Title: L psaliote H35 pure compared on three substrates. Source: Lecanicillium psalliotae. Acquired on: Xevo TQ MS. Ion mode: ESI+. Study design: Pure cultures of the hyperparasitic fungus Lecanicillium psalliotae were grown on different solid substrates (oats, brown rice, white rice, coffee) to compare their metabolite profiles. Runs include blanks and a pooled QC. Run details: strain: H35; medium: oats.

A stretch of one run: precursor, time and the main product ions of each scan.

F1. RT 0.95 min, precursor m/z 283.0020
mz: 136.0622, int: 2; mz: 195.0712, int: 80; mz: 196.0744, int: 8; mz: 213.0814, int: 16; mz: 239.0608, int: 100; mz: 240.0641, int: 12; mz: 241.0713, int: 2; mz: 257.0714, int: 18

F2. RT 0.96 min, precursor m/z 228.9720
mz: 98.0182, int: 4; mz: 128.0284, int: 10; mz: 141.9973, int: 3; mz: 142.9990, int: 7; mz: 146.0384, int: 100; mz: 147.0403, int: 4; mz: 164.0487, int: 2; mz: 167.0369, int: 3; mz: 168.0588, int: 4; mz: 170.0440, int: 3; mz: 177.0614, int: 5; mz: 187.0176, int: 5; mz: 187.9876, int: 2; mz: 190.0172, int: 3; mz: 195.0337, int: 3; mz: 195.0701, int: 8; mz: 213.0803, int: 89; mz: 214.0841, int: 12

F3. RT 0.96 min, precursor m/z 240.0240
mz: 111.0487, int: 7; mz: 139.9797, int: 12; mz: 154.0338, int: 7; mz: 155.0288, int: 19; mz: 155.9733, int: 8; mz: 156.0244, int: 100; mz: 157.0274, int: 12; mz: 161.0628, int: 9; mz: 174.0329, int: 30; mz: 196.0492, int: 9; mz: 198.0314, int: 7; mz: 198.9978, int: 11; mz: 200.0013, int: 7; mz: 200.0124, int: 36; mz: 201.0346, int: 15; mz: 202.0279, int: 40; mz: 222.0724, int: 23; mz: 225.0333, int: 13

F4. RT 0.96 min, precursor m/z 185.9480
mz: 98.0164, int: 5; mz: 128.0304, int: 25; mz: 144.0241, int: 11; mz: 145.0104, int: 4; mz: 145.0237, int: 2; mz: 145.9983, int: 2; mz: 146.0388, int: 100; mz: 147.0429, int: 7; mz: 149.0248, int: 2; mz: 164.0485, int: 7; mz: 170.0423, int: 2

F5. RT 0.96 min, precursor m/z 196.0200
mz: 106.9918, int: 12; mz: 113.9664, int: 21; mz: 116.9788, int: 27; mz: 138.0137, int: 27; mz: 139.9774, int: 66; mz: 152.0531, int: 17; mz: 155.0258, int: 13; mz: 155.9751, int: 16; mz: 156.0309, int: 13; mz: 156.1406, int: 12; mz: 157.9905, int: 63; mz: 158.0030, int: 33; mz: 158.0421, int: 13; mz: 158.9994, int: 18; mz: 159.0224, int: 20; mz: 178.0711, int: 100; mz: 179.0694, int: 12; mz: 180.9990, int: 31

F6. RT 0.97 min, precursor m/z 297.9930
mz: 168.9777, int: 7; mz: 170.0363, int: 15; mz: 172.0157, int: 6; mz: 184.0030, int: 5; mz: 194.9604, int: 5; mz: 195.0736, int: 55; mz: 196.9721, int: 4; mz: 211.9812, int: 4; mz: 212.9874, int: 11; mz: 213.0804, int: 5; mz: 214.0285, int: 34; mz: 239.0592, int: 80; mz: 257.0698, int: 10; mz: 258.9896, int: 4; mz: 260.9158, int: 5; mz: 281.0531, int: 9; mz: 283.0498, int: 100; mz: 284.0484, int: 8

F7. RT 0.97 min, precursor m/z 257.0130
mz: 112.0327, int: 3; mz: 126.0119, int: 3; mz: 130.0427, int: 8; mz: 138.0495, int: 9; mz: 140.0280, int: 3; mz: 144.0225, int: 7; mz: 150.0497, int: 8; mz: 168.0599, int: 12; mz: 174.0335, int: 32; mz: 175.0494, int: 3; mz: 177.0598, int: 22; mz: 195.0702, int: 8; mz: 212.0485, int: 4; mz: 213.0813, int: 100; mz: 214.0831, int: 11; mz: 231.0902, int: 12; mz: 239.0608, int: 6; mz: 241.0746, int: 5

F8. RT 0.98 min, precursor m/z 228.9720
mz: 98.0175, int: 8; mz: 116.0284, int: 2; mz: 128.0296, int: 6; mz: 140.0273, int: 3; mz: 141.9955, int: 3; mz: 142.9951, int: 3; mz: 146.0392, int: 100; mz: 147.0418, int: 4; mz: 164.0496, int: 10; mz: 168.0626, int: 5; mz: 177.0631, int: 4; mz: 187.0175, int: 3; mz: 195.0688, int: 3; mz: 212.0512, int: 3; mz: 213.0797, int: 57; mz: 214.0786, int: 5

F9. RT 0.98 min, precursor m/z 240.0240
mz: 82.9452, int: 8; mz: 112.0337, int: 14; mz: 114.0111, int: 11; mz: 139.9793, int: 16; mz: 141.9923, int: 9; mz: 154.0337, int: 12; mz: 156.0220, int: 100; mz: 156.0338, int: 14; mz: 157.0065, int: 8; mz: 157.0260, int: 11; mz: 157.9917, int: 12; mz: 174.0317, int: 91; mz: 196.0549, int: 26; mz: 198.0721, int: 10; mz: 200.0116, int: 69; mz: 202.0283, int: 52; mz: 203.0379, int: 12; mz: 226.0330, int: 8

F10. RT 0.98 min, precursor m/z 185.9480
mz: 98.0170, int: 3; mz: 98.0260, int: 3; mz: 101.0202, int: 3; mz: 116.0279, int: 2; mz: 128.0289, int: 21; mz: 142.1160, int: 3; mz: 144.0238, int: 13; mz: 145.0061, int: 3; mz: 146.0382, int: 100; mz: 154.0081, int: 2; mz: 164.0496, int: 7

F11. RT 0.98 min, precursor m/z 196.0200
mz: 87.0049, int: 21; mz: 106.9938, int: 13; mz: 116.9763, int: 27; mz: 137.0200, int: 13; mz: 138.0471, int: 20; mz: 139.9785, int: 53; mz: 152.0573, int: 11; mz: 154.0384, int: 20; mz: 155.9711, int: 13; mz: 156.0551, int: 25; mz: 157.9899, int: 100; mz: 158.0035, int: 21; mz: 159.0228, int: 13; mz: 177.0603, int: 13; mz: 178.0718, int: 91; mz: 179.0801, int: 14; mz: 180.0784, int: 16; mz: 180.9938, int: 31

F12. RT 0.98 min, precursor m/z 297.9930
mz: 71.0626, int: 5; mz: 170.0323, int: 5; mz: 170.0432, int: 6; mz: 193.0820, int: 6; mz: 195.0719, int: 30; mz: 213.0792, int: 5; mz: 214.0305, int: 23; mz: 226.0292, int: 5; mz: 228.0307, int: 8; mz: 239.0591, int: 51; mz: 239.0752, int: 8; mz: 240.0621, int: 6; mz: 257.0664, int: 8; mz: 257.0793, int: 8; mz: 272.0576, int: 6; mz: 281.0551, int: 6; mz: 283.0488, int: 100; mz: 283.1234, int: 6

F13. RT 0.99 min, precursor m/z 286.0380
mz: 139.9781, int: 44; mz: 140.9891, int: 32; mz: 141.9950, int: 49; mz: 156.0241, int: 64; mz: 157.9903, int: 43; mz: 161.0640, int: 33; mz: 174.0363, int: 29; mz: 177.0607, int: 42; mz: 179.0768, int: 19; mz: 184.0045, int: 54; mz: 195.0723, int: 33; mz: 196.0755, int: 22; mz: 200.0139, int: 46; mz: 202.0291, int: 87; mz: 202.9869, int: 31; mz: 239.0566, int: 18; mz: 241.0574, int: 29; mz: 241.0720, int: 100

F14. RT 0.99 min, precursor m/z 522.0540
mz: 195.0655, int: 17; mz: 213.1436, int: 17; mz: 239.0564, int: 35; mz: 261.1263, int: 20; mz: 279.0298, int: 12; mz: 283.0495, int: 100; mz: 301.0526, int: 17; mz: 306.9902, int: 11; mz: 313.0038, int: 15; mz: 367.0614, int: 21; mz: 395.0635, int: 20; mz: 416.0120, int: 12; mz: 431.4857, int: 15; mz: 441.0396, int: 12; mz: 443.9552, int: 12; mz: 458.0341, int: 14; mz: 465.0688, int: 16; mz: 466.9155, int: 12

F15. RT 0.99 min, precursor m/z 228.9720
mz: 98.0169, int: 12; mz: 110.0176, int: 2; mz: 128.0297, int: 7; mz: 146.0393, int: 100; mz: 147.0419, int: 3; mz: 150.0490, int: 3; mz: 164.0503, int: 11; mz: 168.0599, int: 4; mz: 170.0148, int: 3; mz: 170.0362, int: 3; mz: 177.0583, int: 3; mz: 211.0657, int: 2; mz: 213.0804, int: 50; mz: 214.0845, int: 5

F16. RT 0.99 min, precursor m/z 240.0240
mz: 130.0429, int: 9; mz: 139.9793, int: 19; mz: 154.0363, int: 19; mz: 156.0230, int: 100; mz: 157.9873, int: 19; mz: 158.0364, int: 8; mz: 174.0173, int: 15; mz: 174.0322, int: 44; mz: 196.0509, int: 14; mz: 200.0114, int: 72; mz: 200.9728, int: 8; mz: 202.0282, int: 47; mz: 203.0303, int: 10; mz: 203.0462, int: 12; mz: 205.0511, int: 10; mz: 221.0405, int: 8; mz: 223.0678, int: 11; mz: 224.0444, int: 14

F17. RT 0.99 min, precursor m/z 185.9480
mz: 98.0181, int: 11; mz: 101.9915, int: 2; mz: 128.0282, int: 16; mz: 144.0235, int: 8; mz: 146.0392, int: 100; mz: 146.1359, int: 2; mz: 147.0398, int: 6; mz: 164.0483, int: 8

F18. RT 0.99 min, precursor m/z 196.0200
mz: 110.9753, int: 12; mz: 113.9644, int: 16; mz: 116.9740, int: 32; mz: 129.0140, int: 26; mz: 136.0679, int: 9; mz: 137.9608, int: 10; mz: 138.0484, int: 16; mz: 139.9808, int: 20; mz: 154.0419, int: 38; mz: 155.9754, int: 18; mz: 157.9887, int: 100; mz: 158.0029, int: 26; mz: 158.9857, int: 10; mz: 169.0683, int: 9; mz: 178.0732, int: 73; mz: 179.0409, int: 12; mz: 181.0071, int: 9; mz: 182.0356, int: 19

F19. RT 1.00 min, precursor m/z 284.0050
mz: 156.0239, int: 2; mz: 177.0602, int: 3; mz: 195.0708, int: 93; mz: 196.0730, int: 12; mz: 213.0804, int: 18; mz: 214.0817, int: 2; mz: 239.0606, int: 100; mz: 240.0624, int: 15; mz: 241.0702, int: 4; mz: 257.0711, int: 15; mz: 258.0735, int: 3

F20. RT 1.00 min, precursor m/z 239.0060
mz: 126.0377, int: 7; mz: 130.0445, int: 7; mz: 139.9802, int: 6; mz: 154.0345, int: 23; mz: 155.0403, int: 6; mz: 155.9761, int: 12; mz: 156.0237, int: 100; mz: 157.9868, int: 25; mz: 161.0635, int: 7; mz: 174.0333, int: 28; mz: 177.0588, int: 6; mz: 193.0606, int: 7; mz: 196.0452, int: 9; mz: 196.9923, int: 7; mz: 200.0125, int: 52; mz: 202.0274, int: 16; mz: 205.0514, int: 9; mz: 223.0654, int: 8

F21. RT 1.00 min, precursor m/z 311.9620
mz: 112.9555, int: 13; mz: 139.9783, int: 33; mz: 140.9865, int: 15; mz: 141.9937, int: 49; mz: 151.0065, int: 19; mz: 155.9743, int: 22; mz: 157.9887, int: 20; mz: 165.9952, int: 13; mz: 179.0034, int: 12; mz: 180.0882, int: 100; mz: 185.9845, int: 15; mz: 189.0094, int: 20; mz: 222.0704, int: 16; mz: 225.0291, int: 20; mz: 241.0271, int: 22; mz: 266.0595, int: 26; mz: 268.0159, int: 20; mz: 294.0537, int: 13

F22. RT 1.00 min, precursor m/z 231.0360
mz: 98.0189, int: 7; mz: 116.0274, int: 2; mz: 128.0297, int: 7; mz: 146.0390, int: 100; mz: 147.0423, int: 4; mz: 164.0495, int: 8; mz: 170.0392, int: 3; mz: 177.0570, int: 6; mz: 189.0126, int: 3; mz: 193.0555, int: 2; mz: 195.0702, int: 3; mz: 213.0818, int: 44; mz: 214.0842, int: 3

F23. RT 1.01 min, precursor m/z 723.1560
mz: 180.0883, int: 10; mz: 195.0719, int: 9; mz: 199.9574, int: 24; mz: 239.0598, int: 52; mz: 248.9859, int: 8; mz: 267.0030, int: 9; mz: 268.0164, int: 31; mz: 280.9800, int: 10; mz: 282.9958, int: 90; mz: 283.0498, int: 100; mz: 283.9941, int: 8; mz: 284.0515, int: 13; mz: 298.9898, int: 11; mz: 301.0066, int: 11; mz: 312.0010, int: 11; mz: 326.9827, int: 15; mz: 439.0217, int: 13; mz: 465.1301, int: 12

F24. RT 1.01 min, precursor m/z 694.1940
mz: 136.0608, int: 4; mz: 195.0708, int: 9; mz: 239.0612, int: 38; mz: 240.0627, int: 4; mz: 257.0712, int: 6; mz: 282.1165, int: 2; mz: 283.0500, int: 100; mz: 284.0538, int: 12; mz: 366.0803, int: 7; mz: 366.0955, int: 2; mz: 410.0706, int: 16; mz: 411.0694, int: 3; mz: 435.1193, int: 5; mz: 454.0618, int: 16; mz: 455.0609, int: 3

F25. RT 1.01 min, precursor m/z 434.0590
mz: 136.0609, int: 6; mz: 166.0049, int: 100; mz: 195.0777, int: 7; mz: 213.0099, int: 8; mz: 234.9697, int: 6; mz: 236.9926, int: 6; mz: 239.0575, int: 10; mz: 245.0760, int: 7; mz: 264.1468, int: 6; mz: 275.0302, int: 8; mz: 283.0499, int: 24; mz: 289.0595, int: 9; mz: 307.0662, int: 14; mz: 307.8825, int: 9; mz: 312.0660, int: 8; mz: 322.0626, int: 7; mz: 365.0392, int: 8; mz: 371.0103, int: 6

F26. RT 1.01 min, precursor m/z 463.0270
mz: 180.0843, int: 28; mz: 212.0017, int: 19; mz: 214.0303, int: 25; mz: 230.9826, int: 32; mz: 235.9907, int: 19; mz: 262.0017, int: 35; mz: 263.0093, int: 35; mz: 275.0078, int: 23; mz: 275.0334, int: 77; mz: 276.0306, int: 20; mz: 283.0496, int: 28; mz: 284.0513, int: 21; mz: 291.0296, int: 24; mz: 301.0213, int: 36; mz: 306.9965, int: 100; mz: 420.0831, int: 26; mz: 445.0545, int: 65; mz: 446.0636, int: 26

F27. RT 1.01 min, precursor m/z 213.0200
mz: 124.9802, int: 10; mz: 126.0060, int: 6; mz: 128.0285, int: 97; mz: 130.0435, int: 27; mz: 146.0405, int: 35; mz: 164.0481, int: 6; mz: 171.0232, int: 5; mz: 172.0179, int: 100; mz: 173.0220, int: 19; mz: 174.0332, int: 84; mz: 174.9931, int: 7; mz: 175.0392, int: 14; mz: 175.0512, int: 9; mz: 176.0332, int: 5; mz: 190.0276, int: 11; mz: 193.0575, int: 5; mz: 195.0717, int: 12; mz: 196.0617, int: 9

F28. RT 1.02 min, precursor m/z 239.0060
mz: 112.0335, int: 13; mz: 130.0450, int: 8; mz: 139.9790, int: 6; mz: 141.9926, int: 13; mz: 154.0348, int: 32; mz: 155.0269, int: 13; mz: 155.9779, int: 7; mz: 156.0226, int: 100; mz: 157.9891, int: 9; mz: 161.0643, int: 7; mz: 174.0343, int: 20; mz: 197.0015, int: 8; mz: 200.0120, int: 59; mz: 202.0284, int: 17; mz: 205.0564, int: 9; mz: 222.0600, int: 13; mz: 223.0720, int: 7; mz: 225.0304, int: 8

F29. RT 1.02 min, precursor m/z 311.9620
mz: 122.9762, int: 26; mz: 137.9586, int: 24; mz: 139.9783, int: 47; mz: 140.9865, int: 23; mz: 141.9955, int: 76; mz: 151.0067, int: 37; mz: 155.9730, int: 36; mz: 157.9895, int: 44; mz: 165.9933, int: 28; mz: 180.0885, int: 100; mz: 185.9860, int: 25; mz: 189.0093, int: 36; mz: 207.0225, int: 26; mz: 222.0712, int: 33; mz: 225.0310, int: 25; mz: 241.0267, int: 39; mz: 266.0602, int: 31; mz: 268.0124, int: 29

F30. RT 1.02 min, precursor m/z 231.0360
mz: 98.0183, int: 7; mz: 104.9706, int: 2; mz: 110.0179, int: 2; mz: 116.0283, int: 2; mz: 128.0278, int: 7; mz: 146.0392, int: 100; mz: 147.0409, int: 4; mz: 164.0486, int: 6; mz: 170.0407, int: 3; mz: 174.0344, int: 3; mz: 177.0628, int: 7; mz: 189.0105, int: 6; mz: 195.0733, int: 7; mz: 213.0811, int: 53; mz: 214.0267, int: 3; mz: 214.0842, int: 4
